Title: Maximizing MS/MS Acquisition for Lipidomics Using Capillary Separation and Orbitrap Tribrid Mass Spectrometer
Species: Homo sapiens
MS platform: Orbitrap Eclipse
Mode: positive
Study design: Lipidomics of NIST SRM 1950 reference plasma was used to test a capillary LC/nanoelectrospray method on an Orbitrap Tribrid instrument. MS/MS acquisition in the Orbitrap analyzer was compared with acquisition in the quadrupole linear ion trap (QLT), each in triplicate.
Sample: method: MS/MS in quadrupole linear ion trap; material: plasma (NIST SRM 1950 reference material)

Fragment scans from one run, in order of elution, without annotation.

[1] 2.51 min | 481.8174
80.8841 | 18; 133.0410 | 20; 177.1940 | 17; 277.2281 | 19; 317.9171 | 14; 340.9750 | 17; 376.9940 | 18; 385.8271 | 22; 394.0391 | 19; 396.8980 | 15; 400.0150 | 15; 407.7601 | 100; 414.1690 | 21; 417.3841 | 15; 426.8800 | 17; 443.8400 | 15; 444.3780 | 20; 463.9500 | 16

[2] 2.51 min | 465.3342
72.8770 | 17; 90.9801 | 18; 92.0960 | 15; 93.0761 | 12; 164.9091 | 12; 226.9131 | 12; 301.1810 | 15; 342.0991 | 10; 343.8050 | 12; 344.2500 | 12; 359.9670 | 31; 360.7970 | 19; 361.1740 | 31; 362.0031 | 100; 367.2030 | 11; 385.1780 | 16; 430.1851 | 21; 431.9880 | 63

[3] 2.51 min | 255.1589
54.9040 | 31; 57.0251 | 100; 69.0320 | 56; 71.0510 | 33; 83.0620 | 53; 95.0500 | 31; 97.0030 | 39; 99.0310 | 32; 109.0710 | 47; 111.0350 | 34; 114.1500 | 58; 121.0730 | 30; 124.9901 | 32; 137.0691 | 25; 138.9831 | 28; 141.9710 | 50; 199.1310 | 31; 236.9480 | 36

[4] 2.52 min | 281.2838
56.9461 | 46; 58.9610 | 19; 69.0140 | 18; 73.0420 | 68; 91.0590 | 62; 92.9990 | 21; 95.0690 | 56; 109.0500 | 20; 137.1190 | 19; 149.0111 | 24; 149.8640 | 25; 150.9190 | 41; 165.0140 | 24; 221.0661 | 22; 235.1440 | 18; 263.0961 | 16; 264.9580 | 67; 266.9401 | 100

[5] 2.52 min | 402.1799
71.0660 | 83; 84.9171 | 25; 149.0410 | 100; 169.0131 | 25; 222.0460 | 28; 223.2080 | 49; 224.1730 | 32; 224.8681 | 28; 226.0441 | 41; 226.9391 | 52; 228.0170 | 79; 240.0811 | 24; 241.1270 | 58; 241.9960 | 30; 297.0451 | 24; 297.9610 | 38; 299.9880 | 35; 301.9420 | 71

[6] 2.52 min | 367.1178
54.9740 | 14; 56.9280 | 22; 59.0370 | 42; 82.8940 | 12; 85.0170 | 22; 90.9931 | 12; 95.0630 | 12; 121.1531 | 8; 123.0691 | 10; 177.1351 | 9; 218.0791 | 9; 223.0931 | 9; 226.0600 | 66; 244.0621 | 100; 254.7500 | 11; 262.0840 | 16; 304.1050 | 9; 349.0610 | 14

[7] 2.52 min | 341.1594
54.9140 | 18; 56.9940 | 25; 70.9780 | 21; 72.9940 | 79; 74.0030 | 34; 87.0141 | 10; 91.0470 | 100; 92.1011 | 37; 95.0740 | 8; 99.0240 | 62; 100.0150 | 29; 123.1540 | 10; 208.8530 | 8; 284.9180 | 8; 288.9210 | 15; 307.0471 | 24; 324.1211 | 11; 325.8730 | 52

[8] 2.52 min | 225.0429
54.9621 | 100; 56.9720 | 3; 69.0431 | 3; 70.9791 | 2; 73.0220 | 20; 80.9820 | 2; 83.1200 | 50; 85.0470 | 2; 90.8921 | 2; 95.0910 | 3; 109.1480 | 3; 111.1000 | 2; 121.0201 | 4; 123.1161 | 5; 125.1060 | 2; 149.1130 | 2; 191.0950 | 2; 209.1320 | 11

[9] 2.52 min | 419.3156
56.9960 | 100; 71.0740 | 68; 85.0860 | 53; 86.0981 | 13; 133.1641 | 12; 149.0051 | 76; 149.9910 | 82; 151.1510 | 12; 155.1561 | 12; 171.0621 | 89; 172.0660 | 76; 193.1190 | 16; 226.1871 | 12; 229.0851 | 13; 280.8531 | 16; 298.0630 | 11; 402.8421 | 16; 403.2420 | 11

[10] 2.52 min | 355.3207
56.9000 | 6; 58.9721 | 3; 66.9360 | 3; 73.0741 | 57; 74.8911 | 4; 84.8760 | 3; 88.0650 | 3; 91.0460 | 76; 93.0171 | 3; 94.9351 | 4; 113.1291 | 5; 123.0430 | 3; 199.0961 | 3; 258.9601 | 2; 268.9870 | 13; 284.9560 | 100; 302.9111 | 4; 319.3661 | 3

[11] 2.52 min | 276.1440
56.9290 | 15; 84.9851 | 13; 95.0400 | 19; 99.1051 | 100; 105.0470 | 24; 109.0910 | 20; 139.1100 | 19; 149.0181 | 10; 163.1180 | 10; 188.1790 | 15; 190.9750 | 9; 204.1320 | 20; 216.0480 | 18; 217.0500 | 12; 222.0330 | 38; 234.1260 | 9; 248.0601 | 10; 258.1110 | 13

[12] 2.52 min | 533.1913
149.0090 | 21; 167.0300 | 28; 221.0390 | 41; 221.8860 | 18; 222.1940 | 25; 225.0251 | 59; 226.0910 | 30; 228.0640 | 11; 239.1081 | 100; 240.0580 | 77; 285.9280 | 14; 292.0941 | 10; 296.1690 | 14; 299.1310 | 33; 299.9920 | 28; 369.9210 | 28; 449.3900 | 9; 516.0450 | 13

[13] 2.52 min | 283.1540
54.9641 | 10; 88.0891 | 41; 142.0430 | 100

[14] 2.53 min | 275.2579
57.0271 | 100; 70.9960 | 47; 80.9680 | 34; 93.0500 | 27; 96.9740 | 36; 109.0270 | 88; 121.0460 | 48; 133.1070 | 30; 136.9731 | 45; 159.0750 | 40; 163.1710 | 26; 173.0890 | 28; 177.0861 | 31; 197.0450 | 43; 215.0590 | 43; 216.9790 | 35; 239.0441 | 41; 257.2521 | 64

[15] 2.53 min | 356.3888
56.9980 | 46; 72.9781 | 76; 73.8890 | 24; 85.0541 | 29; 90.9750 | 97; 92.0380 | 53; 95.0570 | 16; 120.8821 | 16; 158.8851 | 16; 161.0971 | 41; 227.1680 | 14; 249.3081 | 44; 269.0750 | 23; 269.9691 | 30; 285.1350 | 23; 285.8351 | 100; 286.1400 | 60; 338.1790 | 16

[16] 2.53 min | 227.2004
54.9470 | 100; 56.0320 | 50; 56.9660 | 20; 59.9081 | 22; 67.0100 | 8; 71.0620 | 6; 73.0011 | 19; 74.0210 | 9; 80.9800 | 8; 83.1190 | 42; 95.0640 | 23; 108.1110 | 7; 122.0590 | 6; 123.0441 | 5; 151.1770 | 6; 172.1431 | 6; 200.0650 | 15; 210.0920 | 13

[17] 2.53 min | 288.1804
56.9290 | 88; 83.0691 | 54; 85.9881 | 77; 95.0020 | 69; 99.1120 | 100; 109.1460 | 64; 111.0301 | 69; 112.0700 | 51; 113.0521 | 50; 119.1130 | 58; 150.9540 | 75; 163.1381 | 57; 219.9991 | 47; 225.0510 | 60; 253.2380 | 58; 260.1591 | 48; 270.0511 | 89; 270.9491 | 49

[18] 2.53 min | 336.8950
56.9731 | 47; 59.0350 | 76; 87.0280 | 100; 97.0610 | 27; 108.9620 | 33; 120.9550 | 41; 161.1910 | 51; 162.9060 | 30; 184.9750 | 27; 220.7871 | 36; 249.0650 | 65; 269.0320 | 27; 283.0970 | 28; 289.7770 | 29; 291.1740 | 34; 297.2391 | 34; 308.8291 | 74; 319.0460 | 29

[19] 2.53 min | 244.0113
54.9711 | 68; 57.9850 | 4; 73.0030 | 28; 80.9821 | 3; 83.0711 | 100; 84.9730 | 7; 111.9860 | 7; 114.0980 | 2; 129.9171 | 4; 141.9850 | 3; 157.8450 | 3; 159.9350 | 18; 161.9930 | 3; 180.2290 | 3; 188.1001 | 4; 197.9720 | 3; 216.0240 | 8; 226.0410 | 7

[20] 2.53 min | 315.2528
54.9720 | 66; 55.9550 | 16; 56.9730 | 46; 81.0420 | 45; 91.0321 | 95; 91.9570 | 41; 93.0591 | 19; 97.0791 | 20; 121.0870 | 56; 139.0840 | 82; 148.8990 | 53; 149.9600 | 26; 150.9460 | 23; 185.1770 | 26; 203.0211 | 100; 224.9810 | 28; 226.0240 | 74; 226.9640 | 19

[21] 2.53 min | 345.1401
69.0100 | 11; 129.1471 | 7; 137.1750 | 11; 152.9911 | 6; 163.0421 | 9; 171.0481 | 9; 203.8071 | 25; 204.2070 | 28; 221.9570 | 100; 254.9881 | 8; 256.7960 | 9; 284.1290 | 6; 285.0811 | 13; 287.1160 | 6; 317.1351 | 8; 327.1230 | 14; 327.8061 | 6; 328.3260 | 6

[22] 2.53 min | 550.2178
148.9650 | 26; 167.0481 | 22; 221.1210 | 30; 221.9890 | 44; 223.1181 | 68; 224.0691 | 24; 225.1460 | 49; 226.9990 | 29; 228.0040 | 43; 239.0190 | 81; 240.0631 | 100; 240.7461 | 27; 241.1720 | 40; 241.9440 | 29; 296.0351 | 43; 298.0231 | 27; 370.0570 | 39; 372.1000 | 58

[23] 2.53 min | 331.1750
71.0881 | 4; 73.0200 | 4; 81.0250 | 6; 90.9550 | 10; 92.0981 | 4; 95.1141 | 4; 98.9781 | 100; 108.0481 | 33; 149.0320 | 8; 161.0740 | 4; 177.0200 | 8; 203.1480 | 4; 217.1821 | 4; 229.0670 | 12; 238.1670 | 4; 243.2450 | 5; 271.0720 | 12; 313.2870 | 7

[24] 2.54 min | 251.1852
57.0751 | 33; 58.9190 | 100; 59.9000 | 32; 95.0041 | 13; 98.9430 | 22; 101.1210 | 29; 140.0781 | 12; 149.9711 | 19; 191.2311 | 16; 192.2340 | 10; 192.9201 | 15; 195.9720 | 35; 206.0510 | 10; 207.9750 | 16; 210.1600 | 14; 223.8810 | 26; 234.2720 | 26; 235.2400 | 66

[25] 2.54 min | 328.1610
56.9781 | 7; 73.0230 | 6; 91.0490 | 10; 97.0101 | 4; 98.9621 | 21; 123.1041 | 4; 142.0610 | 4; 146.9860 | 5; 152.9691 | 5; 153.8840 | 5; 175.0150 | 5; 221.0571 | 56; 225.0690 | 32; 230.1390 | 3; 232.9481 | 6; 234.0120 | 10; 239.0030 | 100; 269.1421 | 3

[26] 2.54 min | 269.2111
54.9281 | 34; 57.0071 | 4; 67.0540 | 2; 68.9830 | 6; 71.0021 | 2; 81.0601 | 6; 83.0120 | 5; 85.0420 | 2; 94.9910 | 3; 99.0471 | 100; 109.0261 | 4; 121.0020 | 2; 125.0620 | 2; 133.0680 | 2; 170.9110 | 2; 195.0580 | 2; 211.1940 | 2; 227.0000 | 2

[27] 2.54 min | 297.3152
54.9201 | 34; 56.9801 | 25; 69.0150 | 16; 71.0370 | 11; 72.9670 | 26; 81.0420 | 14; 82.9871 | 9; 85.0610 | 9; 91.0490 | 31; 93.0141 | 8; 95.1080 | 9; 97.1340 | 11; 224.9541 | 42; 226.0031 | 21; 226.9600 | 100; 229.0880 | 17; 281.1080 | 11; 283.0620 | 24

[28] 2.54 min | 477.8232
150.0131 | 41; 150.9951 | 100; 166.8481 | 39; 221.9630 | 48; 224.9441 | 38; 226.1751 | 41; 227.9761 | 54; 240.8961 | 72; 242.1890 | 35; 296.1001 | 36; 296.8781 | 47; 299.9781 | 57; 301.1410 | 61; 302.0410 | 95; 370.1691 | 50; 372.1341 | 85; 433.1551 | 78; 461.1050 | 39

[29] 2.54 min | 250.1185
42.9481 | 18; 54.9531 | 21; 78.9420 | 47; 81.0410 | 55; 83.0470 | 18; 86.9870 | 20; 90.9880 | 34; 101.1110 | 96; 118.1411 | 23; 133.9740 | 16; 137.0131 | 18; 147.9980 | 18; 161.0480 | 25; 162.0050 | 29; 194.0891 | 60; 204.0830 | 24; 222.0070 | 37; 231.9640 | 100

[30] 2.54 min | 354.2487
57.0210 | 58; 58.9110 | 96; 69.0930 | 15; 71.0070 | 15; 87.0630 | 100; 88.1020 | 29; 98.1330 | 14; 98.9440 | 24; 101.0760 | 19; 103.0250 | 60; 142.0530 | 14; 210.2640 | 14; 237.2411 | 11; 318.0800 | 13; 326.2260 | 12; 336.2981 | 13; 337.2821 | 13; 345.3210 | 12

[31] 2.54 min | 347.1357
56.8891 | 9; 95.0570 | 6; 98.9561 | 8; 108.0660 | 14; 121.1170 | 11; 129.1331 | 5; 149.0101 | 6; 223.8210 | 20; 224.2040 | 8; 246.8310 | 6; 254.1440 | 6; 275.9720 | 7; 291.2120 | 6; 301.2321 | 8; 302.9980 | 7; 311.3240 | 6; 329.2440 | 22; 347.1380 | 100

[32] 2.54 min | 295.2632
57.0231 | 8; 59.0131 | 1; 73.0260 | 23; 74.9230 | 1; 91.0620 | 21; 95.0260 | 2; 133.1441 | 1; 137.0630 | 2; 193.0120 | 1; 221.1040 | 2; 225.0771 | 100; 227.0870 | 17; 239.0630 | 1; 277.0710 | 2

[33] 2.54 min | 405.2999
71.0700 | 58; 99.0240 | 21; 148.9710 | 80; 223.0751 | 39; 224.1240 | 47; 224.9201 | 48; 226.0921 | 58; 226.8440 | 40; 227.1990 | 70; 227.9940 | 100; 229.0780 | 24; 241.1730 | 34; 242.0130 | 37; 296.1121 | 46; 297.1311 | 22; 298.0301 | 64; 302.0490 | 28; 315.6731 | 24

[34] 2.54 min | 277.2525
56.9111 | 32; 109.0771 | 11; 123.1221 | 21; 133.0340 | 17; 135.1310 | 11; 137.1240 | 11; 157.0240 | 49; 159.0410 | 30; 160.9890 | 14; 171.0420 | 17; 173.0101 | 8; 174.9910 | 8; 176.9880 | 14; 179.1160 | 20; 183.0061 | 12; 221.1040 | 24; 235.0851 | 100; 258.9341 | 9

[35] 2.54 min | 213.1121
57.0101 | 51; 69.0500 | 26; 70.0601 | 15; 77.0731 | 21; 83.0840 | 16; 88.0731 | 14; 95.0030 | 97; 97.0540 | 15; 104.9790 | 14; 110.0900 | 12; 139.9971 | 13; 140.9091 | 100; 150.0921 | 12; 157.1760 | 12; 157.9751 | 30; 167.9801 | 11; 186.1050 | 20; 196.2380 | 12

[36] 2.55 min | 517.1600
73.0090 | 17; 149.0321 | 21; 220.9871 | 73; 225.0210 | 84; 226.9301 | 13; 239.0980 | 100; 240.1350 | 11; 284.9920 | 19; 295.0370 | 13; 298.9840 | 13; 302.1521 | 10; 354.7950 | 14; 381.0760 | 14; 389.0760 | 14; 394.1420 | 11; 429.0690 | 12; 447.2560 | 13; 449.3911 | 27

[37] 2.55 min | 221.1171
54.9910 | 3; 58.0421 | 3; 72.9851 | 77; 74.0611 | 42; 74.9631 | 4; 86.9881 | 12; 91.0731 | 100; 92.0200 | 55; 95.0450 | 15; 96.1070 | 10; 101.0810 | 4; 105.0320 | 3; 111.1400 | 3; 138.0691 | 3; 162.0211 | 4; 175.8460 | 3; 202.0361 | 4; 204.0961 | 54

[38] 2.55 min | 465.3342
134.8940 | 17; 179.1321 | 72; 183.9890 | 28; 223.1911 | 100; 224.9000 | 31; 235.1470 | 18; 267.0400 | 40; 329.6700 | 18; 345.0391 | 34; 348.2220 | 18; 361.9100 | 25; 363.0400 | 50; 406.0000 | 27; 430.0200 | 28; 430.9870 | 17; 432.1030 | 16; 432.8060 | 26; 433.2211 | 40

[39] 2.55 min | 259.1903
54.9740 | 36; 56.9760 | 8; 95.0310 | 6; 96.9620 | 16; 105.0261 | 6; 107.0350 | 10; 111.0760 | 15; 112.0561 | 6; 113.0200 | 100; 151.0711 | 6; 164.8891 | 6; 171.1770 | 8; 190.0471 | 9; 197.0010 | 7; 214.0460 | 7; 215.9510 | 17; 218.1791 | 5; 242.3060 | 5

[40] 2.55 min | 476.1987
72.9710 | 42; 148.9981 | 27; 166.8850 | 35; 222.1391 | 47; 225.0130 | 34; 226.9310 | 64; 228.0330 | 35; 238.9621 | 35; 239.9491 | 62; 241.1201 | 49; 242.0410 | 36; 296.1121 | 28; 296.9760 | 38; 298.0781 | 41; 300.0140 | 29; 301.0791 | 24; 301.9270 | 36; 372.0780 | 100

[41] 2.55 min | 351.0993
57.0190 | 17; 58.9731 | 9; 101.0740 | 100; 165.1690 | 11; 169.0850 | 14; 201.9770 | 14; 207.2581 | 10; 215.0820 | 11; 227.9000 | 33; 229.0161 | 10; 230.8870 | 14; 241.2680 | 9; 283.8231 | 11; 287.0251 | 9; 290.9441 | 13; 304.8251 | 10; 320.9410 | 12; 333.1400 | 13

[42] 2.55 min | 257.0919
57.0060 | 63; 66.9720 | 15; 69.0890 | 16; 71.0360 | 24; 81.0981 | 20; 83.0710 | 24; 95.0580 | 16; 107.9361 | 100; 121.0910 | 15; 122.0240 | 25; 133.0380 | 14; 136.0510 | 56; 142.0830 | 22; 183.0051 | 21; 198.9801 | 19; 215.0860 | 16; 229.0690 | 22; 238.9790 | 28

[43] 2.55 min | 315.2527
56.9220 | 100; 71.0021 | 27; 83.1141 | 61; 90.9050 | 32; 97.1311 | 35; 99.0241 | 46; 122.0271 | 46; 139.0400 | 38; 140.0790 | 53; 148.9720 | 34; 150.0830 | 32; 167.1310 | 29; 203.1151 | 74; 216.0480 | 46; 227.2400 | 36; 260.0720 | 46; 263.2120 | 38; 297.9821 | 38

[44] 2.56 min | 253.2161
56.9871 | 65; 69.0110 | 27; 81.0450 | 21; 85.0660 | 25; 95.0310 | 33; 97.0601 | 32; 98.9351 | 84; 109.0450 | 23; 111.1121 | 19; 123.1070 | 39; 137.0561 | 22; 140.9980 | 77; 174.9910 | 22; 179.0800 | 36; 195.0690 | 26; 197.1670 | 100; 228.9130 | 28; 235.1060 | 37

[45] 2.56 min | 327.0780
57.0140 | 11; 91.0220 | 7; 95.0490 | 4; 99.0690 | 28; 122.9631 | 5; 148.9890 | 4; 154.1891 | 4; 205.2101 | 4; 221.0670 | 72; 224.9521 | 31; 227.0641 | 6; 230.0970 | 4; 233.8430 | 6; 234.1780 | 4; 238.2501 | 9; 239.0430 | 100; 282.0570 | 6; 284.0840 | 7

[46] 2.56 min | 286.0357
56.9450 | 100; 73.9851 | 21; 80.9230 | 33; 83.0931 | 23; 84.9600 | 56; 98.9601 | 29; 107.1381 | 22; 121.1320 | 41; 144.9270 | 60; 162.9581 | 82; 166.9590 | 25; 201.0561 | 25; 216.9370 | 28; 218.9050 | 88; 223.1220 | 26; 251.2400 | 30; 262.7550 | 29; 270.0520 | 39

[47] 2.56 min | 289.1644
57.0090 | 39; 64.9240 | 22; 69.0160 | 27; 71.0570 | 24; 85.1001 | 31; 90.9031 | 20; 99.0751 | 100; 109.0670 | 22; 121.0830 | 37; 123.0171 | 23; 125.0100 | 25; 142.1471 | 16; 160.9561 | 24; 215.2341 | 24; 228.7370 | 28; 229.0560 | 18; 243.2181 | 19; 270.8130 | 18

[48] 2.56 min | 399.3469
56.0660 | 22; 56.9071 | 52; 57.9941 | 24; 71.0800 | 86; 83.1130 | 43; 84.9620 | 18; 86.0790 | 25; 88.0890 | 100; 101.1230 | 49; 110.9090 | 36; 111.9811 | 27; 129.0791 | 51; 199.0910 | 86; 199.9430 | 42; 213.0640 | 18; 258.9320 | 22; 300.0890 | 36; 320.9380 | 20

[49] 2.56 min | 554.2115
148.9360 | 23; 166.9400 | 17; 221.0361 | 16; 223.0270 | 100; 224.9611 | 30; 226.1371 | 23; 227.0871 | 29; 239.2900 | 20; 240.1471 | 30; 240.9890 | 76; 242.0860 | 21; 297.1291 | 29; 299.1890 | 33; 300.0210 | 17; 300.8930 | 23; 355.1400 | 53; 356.9530 | 29; 373.0280 | 21

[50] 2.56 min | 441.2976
58.9320 | 46; 89.9150 | 15; 99.0511 | 100; 100.0470 | 34; 117.1471 | 14; 120.1091 | 11; 174.9940 | 11; 199.1200 | 14; 218.9841 | 19; 233.1601 | 15; 315.9400 | 10; 329.0791 | 11; 335.2101 | 17; 338.9470 | 14; 352.1111 | 25; 353.0380 | 28; 398.0170 | 18; 407.2950 | 14

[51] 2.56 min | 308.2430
56.8970 | 38; 73.0860 | 24; 88.9901 | 17; 95.0981 | 12; 99.1270 | 10; 100.9790 | 100; 110.9980 | 11; 115.0760 | 17; 117.0720 | 20; 120.9740 | 25; 122.0611 | 21; 151.1141 | 13; 164.0850 | 11; 177.1481 | 14; 213.1720 | 21; 214.1960 | 22; 248.1711 | 11; 248.9410 | 26

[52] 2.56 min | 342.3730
56.9920 | 40; 69.0480 | 26; 71.0170 | 38; 72.9430 | 16; 81.0051 | 22; 82.9940 | 21; 84.9990 | 55; 86.1140 | 22; 91.0410 | 60; 99.0750 | 100; 99.8511 | 25; 109.1120 | 17; 111.1191 | 33; 139.0650 | 24; 155.0590 | 22; 245.2750 | 17; 306.3780 | 20; 326.0890 | 22

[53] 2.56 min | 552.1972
148.9840 | 28; 166.9340 | 20; 221.0611 | 63; 222.1960 | 17; 223.1051 | 46; 225.0710 | 48; 225.9550 | 19; 226.9861 | 44; 238.9601 | 100; 240.1260 | 32; 241.0760 | 72; 295.1920 | 38; 296.1750 | 27; 297.1100 | 40; 298.9720 | 43; 299.9510 | 17; 301.0320 | 34; 371.1860 | 67

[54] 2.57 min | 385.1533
56.9860 | 12; 70.9920 | 10; 73.0910 | 13; 101.0050 | 22; 111.0150 | 51; 129.0580 | 100; 147.0620 | 51; 149.9950 | 9; 173.0610 | 7; 223.2080 | 9; 226.0480 | 16; 227.0020 | 23; 228.0940 | 14; 239.9121 | 7; 240.9800 | 7; 247.0040 | 7; 285.0420 | 8; 354.9960 | 15

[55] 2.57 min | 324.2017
55.0261 | 57; 56.9521 | 100; 70.9021 | 55; 83.0710 | 100; 85.0560 | 64; 86.1090 | 34; 90.8831 | 34; 95.0750 | 46; 97.0170 | 74; 99.0740 | 43; 101.1321 | 59; 150.9991 | 52; 188.9780 | 35; 251.2251 | 57; 265.1091 | 54; 279.0540 | 45; 289.2610 | 33; 307.1790 | 40

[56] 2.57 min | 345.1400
57.0181 | 14; 99.0110 | 74; 108.0630 | 100; 109.0381 | 22; 112.9921 | 24; 146.1650 | 14; 149.0270 | 19; 154.9651 | 13; 168.9710 | 27; 175.1620 | 17; 205.1370 | 13; 223.2341 | 14; 239.1371 | 20; 265.0280 | 23; 268.9731 | 18; 275.1460 | 18; 318.1070 | 52; 327.9651 | 23

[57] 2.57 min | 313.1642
54.9430 | 53; 56.9901 | 5; 69.0770 | 1; 74.0080 | 1; 81.0220 | 27; 91.0991 | 100; 92.0790 | 66; 99.1070 | 4; 99.9740 | 2; 111.0480 | 1; 148.9160 | 46; 150.0070 | 35; 153.0181 | 2; 225.0450 | 63; 225.9660 | 4; 228.0350 | 1

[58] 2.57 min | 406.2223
134.9410 | 100; 148.8811 | 30; 179.1921 | 42; 207.1160 | 30; 223.1980 | 22; 225.1290 | 26; 226.9571 | 27; 228.0340 | 31; 229.0251 | 30; 271.2321 | 24; 285.0861 | 25; 299.0081 | 37; 303.0091 | 44; 307.9891 | 26; 335.2000 | 21; 337.8790 | 26; 342.3170 | 24; 377.9800 | 25

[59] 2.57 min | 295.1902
57.0041 | 6; 73.0301 | 20; 85.0820 | 1; 91.0711 | 22; 109.0100 | 1; 121.0021 | 1; 123.0841 | 1; 137.0770 | 1; 175.1510 | 1; 193.1691 | 1; 221.1680 | 2; 224.9910 | 100; 226.9830 | 15; 228.9461 | 2; 277.1181 | 2

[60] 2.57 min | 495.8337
90.9320 | 25; 158.8750 | 30; 207.0710 | 18; 252.9420 | 20; 335.7670 | 28; 358.0370 | 21; 360.7940 | 39; 366.7090 | 64; 403.0930 | 25; 406.9601 | 42; 426.1071 | 32; 426.8340 | 35; 428.7520 | 17; 435.0070 | 24; 460.6950 | 23; 466.6510 | 23; 478.3100 | 24; 478.6940 | 100

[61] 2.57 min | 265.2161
54.9650 | 50; 56.9010 | 100; 58.9640 | 41; 69.0480 | 72; 93.1070 | 48; 95.0550 | 44; 97.0041 | 80; 105.0861 | 60; 109.0900 | 57; 135.0740 | 55; 137.0060 | 44; 148.9620 | 72; 159.0631 | 43; 176.9611 | 39; 205.1480 | 68; 219.0951 | 52; 229.1250 | 49; 247.1570 | 81

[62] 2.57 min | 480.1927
72.9520 | 28; 149.0221 | 50; 166.8890 | 69; 168.9930 | 34; 192.9780 | 26; 222.0661 | 28; 222.9841 | 100; 225.1920 | 31; 227.0070 | 89; 228.9471 | 49; 240.0681 | 34; 241.0941 | 33; 281.1481 | 26; 298.9640 | 60; 300.8481 | 30; 370.9651 | 34; 373.0591 | 65; 426.9011 | 36

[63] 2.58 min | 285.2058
57.0271 | 66; 62.9211 | 56; 81.0220 | 29; 85.0581 | 25; 88.0940 | 55; 89.0220 | 32; 99.0721 | 100; 123.0010 | 27; 124.9501 | 34; 137.1660 | 23; 142.0611 | 48; 143.1160 | 41; 143.9820 | 86; 160.0051 | 67; 160.9690 | 67; 215.9471 | 46; 267.3300 | 23; 268.8441 | 27

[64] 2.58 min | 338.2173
58.9290 | 12; 87.1241 | 11; 89.0441 | 9; 101.0430 | 100; 104.9181 | 7; 113.9350 | 7; 114.9051 | 9; 123.1561 | 11; 147.0110 | 8; 170.8530 | 8; 191.0000 | 10; 199.2470 | 7; 221.0881 | 7; 256.0290 | 12; 293.0070 | 7; 302.2360 | 8; 308.7030 | 7; 320.0420 | 47

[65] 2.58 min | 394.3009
69.0281 | 36; 72.0991 | 62; 85.0720 | 100; 98.9081 | 68; 120.1320 | 51; 120.9380 | 57; 147.1751 | 56; 149.0430 | 98; 150.0291 | 35; 189.0851 | 66; 190.8610 | 49; 266.0430 | 43; 296.2591 | 77; 298.1770 | 36; 299.0740 | 42; 321.8961 | 47; 349.8080 | 86; 353.7250 | 48

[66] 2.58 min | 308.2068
56.9600 | 39; 58.9960 | 46; 69.0050 | 13; 73.0200 | 12; 82.9610 | 11; 95.0901 | 10; 101.0640 | 100; 111.0141 | 11; 121.0560 | 41; 121.9610 | 19; 129.1530 | 28; 133.1410 | 12; 213.1710 | 11; 213.9600 | 22; 230.1010 | 12; 249.0541 | 12; 261.8951 | 11; 290.2680 | 12

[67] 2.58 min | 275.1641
71.0130 | 40; 83.0070 | 35; 85.0090 | 33; 95.0261 | 84; 97.1180 | 41; 104.9911 | 54; 107.0870 | 59; 121.1561 | 58; 123.0540 | 42; 124.8870 | 41; 131.0870 | 47; 133.1661 | 37; 149.1190 | 100; 159.0640 | 49; 161.0280 | 57; 172.9940 | 37; 229.1380 | 65; 257.1630 | 66

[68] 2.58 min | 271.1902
54.9030 | 42; 56.9320 | 79; 68.9830 | 68; 70.9771 | 27; 84.9640 | 26; 88.0861 | 68; 95.0810 | 46; 97.0680 | 30; 98.9791 | 32; 108.9701 | 35; 120.9910 | 27; 123.1061 | 42; 130.1490 | 66; 142.0030 | 100; 182.9661 | 26; 215.1481 | 28; 224.9460 | 26; 253.0431 | 40

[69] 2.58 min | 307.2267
56.9190 | 8; 58.9061 | 8; 95.0940 | 10; 99.0200 | 14; 109.0180 | 12; 111.0020 | 6; 115.1440 | 6; 120.9441 | 100; 123.0550 | 11; 137.1650 | 6; 148.9801 | 10; 177.0840 | 5; 201.2121 | 5; 212.9830 | 52; 243.2360 | 6; 246.9981 | 14; 250.9930 | 6; 289.2400 | 12

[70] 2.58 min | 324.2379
56.9650 | 18; 58.9580 | 100; 69.0130 | 13; 86.9821 | 25; 97.0091 | 21; 101.1010 | 46; 113.0550 | 19; 115.0190 | 63; 121.0311 | 13; 144.8290 | 17; 164.0491 | 19; 172.9380 | 17; 194.9660 | 25; 212.0590 | 17; 228.0190 | 13; 233.1550 | 15; 246.1870 | 14; 252.9291 | 17

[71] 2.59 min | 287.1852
54.9290 | 24; 56.8980 | 16; 98.9800 | 100; 111.0700 | 57; 121.0840 | 11; 124.9090 | 22; 133.0261 | 12; 160.9230 | 16; 161.8900 | 12; 162.9810 | 10; 175.0401 | 15; 185.0260 | 8; 213.0571 | 10; 214.8360 | 11; 227.0911 | 12; 241.0631 | 10; 259.0450 | 8; 268.9571 | 33

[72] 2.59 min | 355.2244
57.0320 | 4; 72.9331 | 61; 85.1221 | 1; 91.0330 | 58; 95.0320 | 3; 105.0680 | 2; 107.0971 | 2; 123.1541 | 2; 185.0700 | 2; 198.9261 | 3; 268.9891 | 15; 273.1341 | 1; 285.0710 | 100; 285.9420 | 2; 291.1841 | 1; 302.8080 | 2; 309.2521 | 2; 337.2830 | 2

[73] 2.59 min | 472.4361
86.1040 | 34; 141.1020 | 56; 159.1340 | 36; 185.9771 | 37; 208.0431 | 73; 231.0280 | 41; 263.1200 | 39; 285.3480 | 60; 297.9880 | 55; 322.1790 | 58; 342.4261 | 44; 362.1330 | 43; 383.1511 | 100; 392.8040 | 37; 401.2600 | 61; 436.2240 | 48; 437.3310 | 37; 454.4750 | 50

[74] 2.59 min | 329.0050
69.0040 | 4; 84.9890 | 4; 91.0640 | 100; 94.9000 | 6; 98.9570 | 35; 108.9111 | 4; 119.1250 | 4; 135.0400 | 5; 136.9600 | 6; 149.0430 | 35; 174.9140 | 6; 179.1891 | 5; 223.1150 | 9; 241.1510 | 19; 277.1971 | 12; 294.1241 | 6; 295.2620 | 6; 312.2070 | 5
